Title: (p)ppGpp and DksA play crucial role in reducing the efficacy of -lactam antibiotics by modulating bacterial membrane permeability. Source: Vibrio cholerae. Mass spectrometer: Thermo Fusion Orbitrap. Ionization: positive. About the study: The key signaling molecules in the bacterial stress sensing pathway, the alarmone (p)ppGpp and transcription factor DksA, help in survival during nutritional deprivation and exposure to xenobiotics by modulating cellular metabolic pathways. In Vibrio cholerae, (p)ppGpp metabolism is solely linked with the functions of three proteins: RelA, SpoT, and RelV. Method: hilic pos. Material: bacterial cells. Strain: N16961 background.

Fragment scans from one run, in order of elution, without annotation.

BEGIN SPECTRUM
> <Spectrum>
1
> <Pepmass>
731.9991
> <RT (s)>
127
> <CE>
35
mz;rel. int. (%)
91.9668;57
108.9934;100
197.9734;39
199.9706;29
250.9768;19
303.9803;49
305.9774;80
356.9838;34
358.9807;76
360.9786;25
END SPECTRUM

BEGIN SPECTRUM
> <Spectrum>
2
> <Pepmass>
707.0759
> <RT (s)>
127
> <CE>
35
mz;rel. int. (%)
71.0374;9
88.0640;24
177.0439;69
230.0468;12
283.0510;100
313.3268;6
336.0545;41
389.0583;8
600.1502;6
692.4152;6
END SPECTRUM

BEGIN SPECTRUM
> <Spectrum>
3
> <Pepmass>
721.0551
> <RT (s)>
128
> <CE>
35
mz;rel. int. (%)
88.0638;64
90.0609;39
179.0412;52
181.0382;83
287.0448;94
289.0417;100
291.0395;47
342.0455;41
344.0423;40
358.9817;34
END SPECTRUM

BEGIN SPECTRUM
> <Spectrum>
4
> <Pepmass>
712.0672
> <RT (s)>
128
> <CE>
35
mz;rel. int. (%)
88.0639;48
177.0441;76
179.0411;56
230.0474;16
283.0511;48
285.0476;100
286.0456;20
287.0456;25
338.0514;55
340.0490;27
END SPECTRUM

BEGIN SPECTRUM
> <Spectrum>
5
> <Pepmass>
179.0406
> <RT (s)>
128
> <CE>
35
mz;rel. int. (%)
59.2034;73
75.2715;80
75.5530;78
77.1600;72
77.3641;70
82.2274;78
87.7617;74
89.1546;100
90.5400;97
113.5903;90
END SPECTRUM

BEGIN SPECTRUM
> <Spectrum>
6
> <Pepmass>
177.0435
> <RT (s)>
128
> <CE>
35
mz;rel. int. (%)
63.8881;77
81.0865;99
112.0850;91
142.8301;100
155.1281;85
END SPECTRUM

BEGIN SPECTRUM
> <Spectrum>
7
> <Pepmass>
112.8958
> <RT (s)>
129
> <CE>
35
mz;rel. int. (%)
62.8998;24
64.9502;22
88.9885;22
112.8960;100
END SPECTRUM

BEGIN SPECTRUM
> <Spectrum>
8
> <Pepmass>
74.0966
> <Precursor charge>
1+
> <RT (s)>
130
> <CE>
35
mz;rel. int. (%)
74.0603;7
74.0968;100
END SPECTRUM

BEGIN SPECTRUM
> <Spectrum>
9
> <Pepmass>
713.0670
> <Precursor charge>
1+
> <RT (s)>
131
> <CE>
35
mz;rel. int. (%)
112.8962;62
177.0438;56
179.0408;78
206.8371;54
283.0505;100
285.0478;93
287.0449;81
336.3289;54
671.7841;59
705.0642;55
END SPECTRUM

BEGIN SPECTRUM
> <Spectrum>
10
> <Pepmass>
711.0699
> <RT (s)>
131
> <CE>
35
mz;rel. int. (%)
73.0852;48
83.1083;53
117.1254;57
124.0405;48
177.0436;73
179.0411;100
283.0504;61
285.0480;97
295.3333;58
541.6467;54
END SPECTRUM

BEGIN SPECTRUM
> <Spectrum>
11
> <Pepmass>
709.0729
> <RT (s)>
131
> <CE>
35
mz;rel. int. (%)
63.0891;61
177.0435;100
183.0991;63
197.0785;67
283.0507;83
338.0503;69
494.2360;70
498.1063;78
589.1563;69
592.0046;65
END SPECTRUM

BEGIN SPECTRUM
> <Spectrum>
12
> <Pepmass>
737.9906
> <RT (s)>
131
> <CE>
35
mz;rel. int. (%)
91.9667;65
93.9637;50
108.9933;100
110.9904;43
117.8553;39
307.9726;61
358.9799;40
362.9750;57
549.4902;87
617.2112;41
END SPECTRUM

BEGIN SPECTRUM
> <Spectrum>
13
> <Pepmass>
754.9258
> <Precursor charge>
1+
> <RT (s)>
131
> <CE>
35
mz;rel. int. (%)
112.8961;78
129.9227;100
218.9033;39
220.8999;52
273.9029;41
324.9093;27
326.9073;52
328.9035;44
379.9101;53
381.9065;63
END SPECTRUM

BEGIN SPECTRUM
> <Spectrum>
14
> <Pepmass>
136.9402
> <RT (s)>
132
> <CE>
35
mz;rel. int. (%)
81.0703;100
101.9741;68
119.0357;89
END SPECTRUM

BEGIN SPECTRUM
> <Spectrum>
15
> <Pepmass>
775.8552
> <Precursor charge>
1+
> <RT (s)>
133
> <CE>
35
mz;rel. int. (%)
112.8961;26
186.8293;100
188.8263;63
239.8328;64
241.8293;71
294.8331;26
347.8365;36
349.8345;35
400.8400;57
402.8371;39
END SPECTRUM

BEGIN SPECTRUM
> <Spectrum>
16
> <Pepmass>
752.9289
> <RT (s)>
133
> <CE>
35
mz;rel. int. (%)
112.8961;55
129.9227;78
131.9195;25
218.9023;36
220.8997;28
324.9099;37
326.9056;100
377.9143;35
379.9102;66
381.9083;27
END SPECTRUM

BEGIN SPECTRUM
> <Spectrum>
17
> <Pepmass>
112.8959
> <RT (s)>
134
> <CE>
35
mz;rel. int. (%)
66.0104;17
112.8963;100
END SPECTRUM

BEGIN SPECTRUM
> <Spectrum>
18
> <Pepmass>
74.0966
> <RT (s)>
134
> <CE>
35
mz;rel. int. (%)
52.9911;3
60.0992;3
62.7595;3
74.0968;100
END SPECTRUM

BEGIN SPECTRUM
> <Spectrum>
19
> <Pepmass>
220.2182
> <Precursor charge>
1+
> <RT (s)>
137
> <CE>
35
mz;rel. int. (%)
70.0654;16
82.9899;10
220.2185;100
END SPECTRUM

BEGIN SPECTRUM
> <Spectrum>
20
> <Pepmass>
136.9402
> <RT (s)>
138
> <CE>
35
mz;rel. int. (%)
67.0544;58
75.0952;51
81.0702;84
88.9162;46
91.0544;59
95.0859;59
119.0356;100
120.0384;42
END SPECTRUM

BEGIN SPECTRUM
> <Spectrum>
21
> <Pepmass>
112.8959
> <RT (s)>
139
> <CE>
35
mz;rel. int. (%)
66.9239;18
77.0249;18
112.8963;100
END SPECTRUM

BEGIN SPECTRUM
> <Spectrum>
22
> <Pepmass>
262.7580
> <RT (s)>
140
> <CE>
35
mz;rel. int. (%)
58.9911;3
59.0494;7
60.0528;4
61.9600;4
112.8962;100
114.8935;45
188.8812;4
189.8086;4
224.2057;4
252.2141;4
END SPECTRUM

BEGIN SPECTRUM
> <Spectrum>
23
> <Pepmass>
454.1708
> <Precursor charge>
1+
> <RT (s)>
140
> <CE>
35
mz;rel. int. (%)
112.8961;36
114.8932;22
152.8726;9
313.2747;70
366.8894;11
454.1724;100
END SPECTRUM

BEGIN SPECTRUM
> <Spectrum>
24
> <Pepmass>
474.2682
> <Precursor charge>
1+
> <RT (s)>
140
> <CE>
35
mz;rel. int. (%)
59.0607;100
60.0518;3
60.0639;5
112.8960;10
114.8936;6
280.0050;4
331.0474;4
344.0504;4
369.9837;3
455.0539;4
END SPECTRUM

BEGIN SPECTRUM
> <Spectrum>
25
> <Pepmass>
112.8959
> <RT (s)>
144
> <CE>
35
mz;rel. int. (%)
64.0129;23
71.9854;27
90.9003;25
112.8960;100
END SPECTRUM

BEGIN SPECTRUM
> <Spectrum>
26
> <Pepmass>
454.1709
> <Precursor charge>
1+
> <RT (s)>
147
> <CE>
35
mz;rel. int. (%)
60.0757;14
76.0520;13
111.0222;14
112.8962;100
114.8936;34
174.1143;13
313.2743;63
408.1576;15
416.0514;15
454.1735;63
END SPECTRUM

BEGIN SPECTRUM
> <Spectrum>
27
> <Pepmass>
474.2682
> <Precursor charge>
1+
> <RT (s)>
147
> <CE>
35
mz;rel. int. (%)
59.0607;100
60.0641;5
112.8960;18
114.8933;9
223.9483;4
227.7441;5
231.0875;5
303.7303;4
304.8013;5
450.1204;4
END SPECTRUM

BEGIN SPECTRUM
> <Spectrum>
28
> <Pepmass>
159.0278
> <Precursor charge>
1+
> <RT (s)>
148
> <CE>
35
mz;rel. int. (%)
50.6402;19
68.1161;26
108.8175;21
119.6057;21
159.0281;100
END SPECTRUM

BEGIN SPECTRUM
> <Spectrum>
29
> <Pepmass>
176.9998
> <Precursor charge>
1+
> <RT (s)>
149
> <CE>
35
mz;rel. int. (%)
53.7482;27
59.9197;24
79.2229;24
92.5688;29
105.1338;27
108.7025;26
126.5701;23
130.4534;28
136.0621;100
144.6903;24
END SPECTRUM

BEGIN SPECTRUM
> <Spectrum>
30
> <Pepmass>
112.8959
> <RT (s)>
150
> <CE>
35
mz;rel. int. (%)
75.9465;22
112.8961;100
END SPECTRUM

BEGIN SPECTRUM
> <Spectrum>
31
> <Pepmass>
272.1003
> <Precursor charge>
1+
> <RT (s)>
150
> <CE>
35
mz;rel. int. (%)
136.0623;100
137.0463;6
END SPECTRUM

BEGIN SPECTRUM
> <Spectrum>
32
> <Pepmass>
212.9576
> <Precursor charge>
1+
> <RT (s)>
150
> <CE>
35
mz;rel. int. (%)
53.3277;43
58.8015;43
64.7333;42
103.2752;37
106.1860;36
140.6691;44
158.5972;32
162.9107;37
212.9580;100
END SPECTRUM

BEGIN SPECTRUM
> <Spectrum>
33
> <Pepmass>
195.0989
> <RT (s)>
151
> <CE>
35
mz;rel. int. (%)
59.0608;100
END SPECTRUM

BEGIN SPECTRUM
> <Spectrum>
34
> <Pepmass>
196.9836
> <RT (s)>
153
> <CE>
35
mz;rel. int. (%)
59.0606;100
60.0639;33
124.9607;30
173.1787;30
END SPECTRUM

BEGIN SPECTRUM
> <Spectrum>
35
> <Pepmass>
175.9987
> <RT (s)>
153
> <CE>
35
mz;rel. int. (%)
63.0175;81
75.9780;76
96.9143;85
106.1437;100
END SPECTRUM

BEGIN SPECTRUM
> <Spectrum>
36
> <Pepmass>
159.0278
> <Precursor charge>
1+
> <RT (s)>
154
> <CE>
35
mz;rel. int. (%)
51.9783;31
52.5915;33
73.1845;31
76.7139;34
85.7597;34
87.5719;33
101.8380;38
145.2195;34
148.1582;39
159.0282;100
END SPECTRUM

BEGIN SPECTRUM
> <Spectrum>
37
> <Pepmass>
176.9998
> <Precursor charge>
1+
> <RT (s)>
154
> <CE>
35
mz;rel. int. (%)
59.5857;44
62.3565;40
71.6054;43
81.5376;39
99.9002;45
106.3590;47
118.8072;40
136.0624;100
144.7581;47
173.5340;42
END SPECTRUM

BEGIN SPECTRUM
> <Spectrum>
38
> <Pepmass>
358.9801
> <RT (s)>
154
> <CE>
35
mz;rel. int. (%)
51.0188;4
59.9905;8
88.0220;24
112.8964;5
113.0089;4
114.8935;100
116.0534;41
229.9738;10
265.8618;4
358.9809;31
END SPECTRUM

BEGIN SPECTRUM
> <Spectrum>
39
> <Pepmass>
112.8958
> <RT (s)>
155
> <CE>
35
mz;rel. int. (%)
56.0496;21
67.0888;20
74.0178;18
80.9970;21
89.0951;23
112.8961;100
END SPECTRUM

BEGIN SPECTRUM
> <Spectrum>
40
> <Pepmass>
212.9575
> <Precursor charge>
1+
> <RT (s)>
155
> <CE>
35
mz;rel. int. (%)
58.0024;30
68.0516;33
79.9954;31
122.1576;34
132.9996;37
212.9582;100
END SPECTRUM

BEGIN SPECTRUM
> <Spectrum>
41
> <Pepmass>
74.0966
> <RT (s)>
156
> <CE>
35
mz;rel. int. (%)
62.1605;3
69.5278;3
74.0968;100
END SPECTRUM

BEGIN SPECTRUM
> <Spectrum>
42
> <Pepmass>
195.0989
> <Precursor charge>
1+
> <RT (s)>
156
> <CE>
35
mz;rel. int. (%)
59.0607;100
END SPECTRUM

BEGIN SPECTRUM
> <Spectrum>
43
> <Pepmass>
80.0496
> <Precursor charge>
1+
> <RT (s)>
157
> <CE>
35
mz;rel. int. (%)
53.0389;8
80.0499;100
END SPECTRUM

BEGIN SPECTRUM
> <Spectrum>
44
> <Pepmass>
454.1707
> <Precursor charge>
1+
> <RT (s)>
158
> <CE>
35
mz;rel. int. (%)
91.0262;7
112.8962;51
114.8932;19
150.1760;6
188.2225;7
293.3672;8
298.3258;9
313.2749;17
454.1724;100
END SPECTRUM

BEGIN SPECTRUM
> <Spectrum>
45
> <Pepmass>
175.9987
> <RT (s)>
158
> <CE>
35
mz;rel. int. (%)
149.9724;100
149.9953;77
150.0035;94
160.2110;87
END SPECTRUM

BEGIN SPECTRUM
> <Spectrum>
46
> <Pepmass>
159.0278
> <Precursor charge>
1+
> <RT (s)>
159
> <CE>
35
mz;rel. int. (%)
52.9861;29
70.0840;28
149.8365;32
159.0281;100
END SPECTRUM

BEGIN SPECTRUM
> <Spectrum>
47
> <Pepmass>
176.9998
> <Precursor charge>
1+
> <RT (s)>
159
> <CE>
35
mz;rel. int. (%)
50.6547;78
51.8765;70
53.4298;77
55.2572;76
60.0875;74
120.1816;79
141.6615;78
155.5771;100
169.0777;92
END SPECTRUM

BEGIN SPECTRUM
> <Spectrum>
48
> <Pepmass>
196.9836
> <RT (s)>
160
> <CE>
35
mz;rel. int. (%)
52.0582;22
53.0607;24
59.0606;100
73.0163;24
156.0378;25
173.0729;24
END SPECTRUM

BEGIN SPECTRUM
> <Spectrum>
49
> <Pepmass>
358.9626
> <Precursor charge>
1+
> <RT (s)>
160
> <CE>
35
mz;rel. int. (%)
59.9904;9
88.0220;28
100.8904;5
112.8961;7
114.8935;100
116.0533;53
149.9898;5
229.9740;7
254.0938;5
267.9751;5
END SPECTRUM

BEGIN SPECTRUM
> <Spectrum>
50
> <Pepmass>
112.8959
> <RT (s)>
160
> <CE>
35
mz;rel. int. (%)
50.5648;28
59.5371;24
64.5651;24
101.2702;23
102.0499;23
112.8961;100
END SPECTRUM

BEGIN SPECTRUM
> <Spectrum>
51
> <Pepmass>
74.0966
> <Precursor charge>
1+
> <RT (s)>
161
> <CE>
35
mz;rel. int. (%)
51.8332;3
62.7125;3
74.0968;100
END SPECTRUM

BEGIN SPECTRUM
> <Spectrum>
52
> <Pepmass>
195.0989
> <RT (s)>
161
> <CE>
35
mz;rel. int. (%)
59.0607;100
173.5345;4
END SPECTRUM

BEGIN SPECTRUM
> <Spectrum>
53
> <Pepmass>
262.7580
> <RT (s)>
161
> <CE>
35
mz;rel. int. (%)
50.9810;8
59.0494;17
60.0529;11
91.9074;8
112.8962;100
114.8937;44
125.9958;9
149.9638;8
236.2838;9
252.8736;9
END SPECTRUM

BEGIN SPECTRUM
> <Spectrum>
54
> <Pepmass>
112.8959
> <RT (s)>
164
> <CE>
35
mz;rel. int. (%)
50.9453;23
57.7947;26
70.8329;28
74.2404;25
78.2484;24
95.3698;25
112.8960;100
END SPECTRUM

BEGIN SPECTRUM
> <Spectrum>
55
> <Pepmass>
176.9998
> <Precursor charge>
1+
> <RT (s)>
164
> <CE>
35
mz;rel. int. (%)
83.0394;91
110.0828;93
137.9765;99
161.9840;100
END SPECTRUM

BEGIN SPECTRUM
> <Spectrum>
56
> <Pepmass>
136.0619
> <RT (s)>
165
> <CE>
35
mz;rel. int. (%)
67.0295;6
92.0247;10
109.0109;8
119.0357;17
136.0624;100
END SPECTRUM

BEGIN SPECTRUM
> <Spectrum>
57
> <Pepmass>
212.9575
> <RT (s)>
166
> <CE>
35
mz;rel. int. (%)
58.0654;100
62.9161;55
82.1087;59
161.1879;63
204.1850;64
208.1374;61
END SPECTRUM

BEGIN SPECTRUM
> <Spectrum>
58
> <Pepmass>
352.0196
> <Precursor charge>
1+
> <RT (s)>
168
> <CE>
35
mz;rel. int. (%)
50.8918;2
53.3820;2
73.0622;3
83.1418;3
85.4330;3
100.2309;3
121.7614;2
173.5340;9
220.2874;3
352.0207;100
END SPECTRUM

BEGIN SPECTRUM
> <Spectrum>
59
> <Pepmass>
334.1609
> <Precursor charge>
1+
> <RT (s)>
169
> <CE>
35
mz;rel. int. (%)
59.0608;100
112.8962;4
END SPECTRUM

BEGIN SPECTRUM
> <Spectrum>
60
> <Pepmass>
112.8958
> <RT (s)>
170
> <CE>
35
mz;rel. int. (%)
53.1088;31
67.3350;27
68.5557;25
70.0654;30
70.4029;29
84.3489;29
90.3459;24
97.7676;28
108.2688;29
112.8959;100
END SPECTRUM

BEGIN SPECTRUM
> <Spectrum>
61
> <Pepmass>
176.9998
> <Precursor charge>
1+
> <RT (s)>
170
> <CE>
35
mz;rel. int. (%)
51.0563;51
60.4099;57
66.6799;58
78.0408;51
88.4480;54
92.9500;49
98.4513;51
141.5743;54
144.7442;50
173.5480;100
END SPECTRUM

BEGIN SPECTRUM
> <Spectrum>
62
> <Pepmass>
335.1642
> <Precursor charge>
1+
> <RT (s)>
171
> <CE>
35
mz;rel. int. (%)
59.0607;100
60.0558;3
60.0576;5
60.0641;16
112.8962;18
END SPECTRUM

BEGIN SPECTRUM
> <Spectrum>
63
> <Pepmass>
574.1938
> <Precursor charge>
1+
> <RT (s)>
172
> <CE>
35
mz;rel. int. (%)
208.0585;5
226.0695;13
227.0729;5
298.0907;100
299.0941;60
352.0205;17
END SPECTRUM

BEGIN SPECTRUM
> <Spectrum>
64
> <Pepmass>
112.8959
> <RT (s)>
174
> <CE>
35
mz;rel. int. (%)
53.9055;20
88.3706;21
106.3960;20
112.8964;100
END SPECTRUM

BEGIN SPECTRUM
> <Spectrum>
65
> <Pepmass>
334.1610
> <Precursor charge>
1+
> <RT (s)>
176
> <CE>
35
mz;rel. int. (%)
59.0607;100
112.8962;18
END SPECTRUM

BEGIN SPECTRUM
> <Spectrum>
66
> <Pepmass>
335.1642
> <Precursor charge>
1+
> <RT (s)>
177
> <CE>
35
mz;rel. int. (%)
59.0607;63
60.0639;7
98.9666;6
112.8962;100
208.9740;6
END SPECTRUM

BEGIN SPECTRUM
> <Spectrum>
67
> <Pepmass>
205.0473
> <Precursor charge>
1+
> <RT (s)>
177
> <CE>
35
mz;rel. int. (%)
57.1738;21
74.7660;24
77.5811;24
88.0732;21
88.7783;24
108.6052;23
144.6535;22
157.2377;23
159.3121;23
173.5352;100
END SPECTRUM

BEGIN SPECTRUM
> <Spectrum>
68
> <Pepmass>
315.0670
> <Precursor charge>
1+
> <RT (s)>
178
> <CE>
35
mz;rel. int. (%)
70.0654;100
72.0811;91
76.0029;79
263.8662;87
266.2913;91
269.0198;81
269.8555;82
271.1494;81
END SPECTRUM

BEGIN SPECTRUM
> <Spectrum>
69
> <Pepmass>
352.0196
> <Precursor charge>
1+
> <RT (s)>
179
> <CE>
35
mz;rel. int. (%)
53.9289;55
232.9188;58
300.8248;56
352.0210;100
END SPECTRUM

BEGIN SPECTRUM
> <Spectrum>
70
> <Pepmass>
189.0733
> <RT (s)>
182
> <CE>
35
mz;rel. int. (%)
72.0812;46
86.0968;100
112.8961;9
114.8935;22
END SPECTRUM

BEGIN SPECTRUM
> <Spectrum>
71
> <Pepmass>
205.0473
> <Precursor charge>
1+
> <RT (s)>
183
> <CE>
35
mz;rel. int. (%)
53.2354;31
75.2013;31
90.1039;36
103.1186;31
123.6470;32
141.3247;32
143.9842;34
151.7609;37
166.7098;34
173.5350;100
END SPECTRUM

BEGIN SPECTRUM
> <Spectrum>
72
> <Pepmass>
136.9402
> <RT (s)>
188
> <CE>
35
mz;rel. int. (%)
52.0419;37
53.0105;41
72.9717;43
81.0703;99
82.0405;44
92.0248;52
94.0405;82
95.0860;39
110.0354;83
119.0358;100
END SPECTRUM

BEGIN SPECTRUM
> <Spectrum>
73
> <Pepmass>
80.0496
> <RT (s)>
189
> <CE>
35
mz;rel. int. (%)
53.0389;7
80.0499;100
END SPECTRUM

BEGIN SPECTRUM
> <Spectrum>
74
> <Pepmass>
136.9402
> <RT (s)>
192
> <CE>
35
mz;rel. int. (%)
81.0049;36
81.0701;57
94.0402;33
110.0352;89
118.0777;40
119.0354;100
126.0509;33
END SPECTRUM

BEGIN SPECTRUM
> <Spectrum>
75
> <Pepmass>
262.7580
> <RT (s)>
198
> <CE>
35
mz;rel. int. (%)
50.9765;10
59.0494;21
112.8962;100
114.8935;56
150.1086;10
254.0200;11
END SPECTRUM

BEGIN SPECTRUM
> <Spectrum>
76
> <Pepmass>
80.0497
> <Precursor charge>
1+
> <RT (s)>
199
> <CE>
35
mz;rel. int. (%)
53.0390;8
80.0499;100
END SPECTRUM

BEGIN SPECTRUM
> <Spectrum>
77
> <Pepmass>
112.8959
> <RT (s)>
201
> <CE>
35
mz;rel. int. (%)
69.0450;28
95.0244;100
100.9302;15
112.8960;40
END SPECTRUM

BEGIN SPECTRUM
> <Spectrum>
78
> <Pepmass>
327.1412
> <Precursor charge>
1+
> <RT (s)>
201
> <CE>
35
mz;rel. int. (%)
59.0607;100
137.0463;4
END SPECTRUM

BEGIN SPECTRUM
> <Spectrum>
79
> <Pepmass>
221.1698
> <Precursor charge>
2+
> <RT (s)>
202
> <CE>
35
mz;rel. int. (%)
58.0655;69
61.8451;11
81.0703;53
84.0810;26
102.0917;100
123.1173;68
123.1215;13
221.1708;65
258.1706;56
302.1977;15
END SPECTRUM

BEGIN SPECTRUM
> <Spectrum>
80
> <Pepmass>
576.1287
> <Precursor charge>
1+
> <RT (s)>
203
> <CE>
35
mz;rel. int. (%)
175.0023;11
307.0450;100
308.0484;62
END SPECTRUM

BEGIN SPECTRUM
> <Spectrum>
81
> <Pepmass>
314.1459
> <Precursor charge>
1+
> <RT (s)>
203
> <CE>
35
mz;rel. int. (%)
137.0463;100
END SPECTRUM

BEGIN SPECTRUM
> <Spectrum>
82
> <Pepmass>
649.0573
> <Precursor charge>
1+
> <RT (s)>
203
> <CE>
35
mz;rel. int. (%)
112.8962;100
307.0446;11
345.0010;41
END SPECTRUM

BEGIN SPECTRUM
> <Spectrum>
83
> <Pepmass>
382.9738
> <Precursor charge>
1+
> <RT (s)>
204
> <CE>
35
mz;rel. int. (%)
112.8960;6
114.8935;100
292.8901;5
307.0439;6
345.0002;5
END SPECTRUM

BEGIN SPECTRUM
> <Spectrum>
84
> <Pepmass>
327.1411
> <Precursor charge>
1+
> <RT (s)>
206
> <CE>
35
mz;rel. int. (%)
59.0607;100
137.0464;5
END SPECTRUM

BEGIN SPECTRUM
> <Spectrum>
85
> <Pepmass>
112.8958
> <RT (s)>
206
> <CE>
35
mz;rel. int. (%)
67.0537;69
75.9802;66
88.0070;73
95.0241;80
112.8957;100
END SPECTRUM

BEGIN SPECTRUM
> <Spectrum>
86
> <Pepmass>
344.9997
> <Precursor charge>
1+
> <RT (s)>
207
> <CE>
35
mz;rel. int. (%)
90.0667;14
107.0226;13
126.8919;14
137.0452;13
151.8523;12
212.9581;37
345.0009;100
END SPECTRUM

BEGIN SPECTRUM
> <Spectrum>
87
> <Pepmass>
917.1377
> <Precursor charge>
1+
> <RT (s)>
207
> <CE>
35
mz;rel. int. (%)
112.8962;100
307.0446;15
345.0008;84
380.9774;23
END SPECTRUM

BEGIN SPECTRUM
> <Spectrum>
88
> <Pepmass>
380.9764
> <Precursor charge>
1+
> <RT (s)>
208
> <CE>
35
mz;rel. int. (%)
112.0507;4
112.8962;100
137.0461;9
307.0453;4
345.0013;5
END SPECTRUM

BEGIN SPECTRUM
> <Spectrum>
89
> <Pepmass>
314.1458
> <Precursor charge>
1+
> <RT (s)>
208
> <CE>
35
mz;rel. int. (%)
137.0463;100
END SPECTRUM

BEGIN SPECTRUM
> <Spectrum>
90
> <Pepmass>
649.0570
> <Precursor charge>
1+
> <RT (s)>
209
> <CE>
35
mz;rel. int. (%)
112.8962;100
307.0451;12
345.0009;35
END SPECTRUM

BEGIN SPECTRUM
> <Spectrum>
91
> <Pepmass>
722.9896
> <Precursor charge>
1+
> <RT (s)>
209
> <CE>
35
mz;rel. int. (%)
112.8958;7
175.0017;4
307.0449;100
345.0005;28
418.9334;21
651.0393;4
END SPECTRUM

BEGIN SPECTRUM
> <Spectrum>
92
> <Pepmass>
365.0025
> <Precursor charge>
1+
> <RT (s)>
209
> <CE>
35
mz;rel. int. (%)
53.0806;18
96.9222;100
196.8674;18
222.1993;24
274.0330;17
296.7279;20
305.3105;17
307.0454;100
329.0276;43
END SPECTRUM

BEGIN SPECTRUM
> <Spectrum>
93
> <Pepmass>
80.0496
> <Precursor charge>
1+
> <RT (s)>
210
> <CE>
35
mz;rel. int. (%)
53.0389;9
80.0499;100
END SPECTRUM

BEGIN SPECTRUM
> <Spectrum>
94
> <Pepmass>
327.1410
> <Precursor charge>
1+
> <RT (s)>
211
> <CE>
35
mz;rel. int. (%)
59.0607;100
137.0464;5
END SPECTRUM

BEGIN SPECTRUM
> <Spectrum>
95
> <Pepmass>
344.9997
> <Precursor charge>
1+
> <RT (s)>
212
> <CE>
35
mz;rel. int. (%)
77.0389;11
89.0771;11
212.9584;23
295.8504;11
345.0016;100
END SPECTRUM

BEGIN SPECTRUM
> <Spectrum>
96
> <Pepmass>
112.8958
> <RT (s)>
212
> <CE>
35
mz;rel. int. (%)
104.0751;55
109.0042;55
112.8961;100
END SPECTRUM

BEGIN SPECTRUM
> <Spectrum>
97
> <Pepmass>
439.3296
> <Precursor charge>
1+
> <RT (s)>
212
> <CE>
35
mz;rel. int. (%)
62.0603;4
102.0917;14
202.1808;100
END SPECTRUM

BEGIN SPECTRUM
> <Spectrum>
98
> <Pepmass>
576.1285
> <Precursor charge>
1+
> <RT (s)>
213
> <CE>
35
mz;rel. int. (%)
175.0023;13
176.0053;3
307.0449;100
308.0482;51
END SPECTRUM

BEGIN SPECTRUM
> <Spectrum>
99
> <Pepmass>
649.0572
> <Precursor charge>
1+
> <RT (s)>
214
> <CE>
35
mz;rel. int. (%)
112.8962;100
307.0451;11
345.0010;42
END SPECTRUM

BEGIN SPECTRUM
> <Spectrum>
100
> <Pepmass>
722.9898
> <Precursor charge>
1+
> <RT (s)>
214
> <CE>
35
mz;rel. int. (%)
112.8959;7
175.0022;6
307.0449;100
345.0013;26
418.9331;18
END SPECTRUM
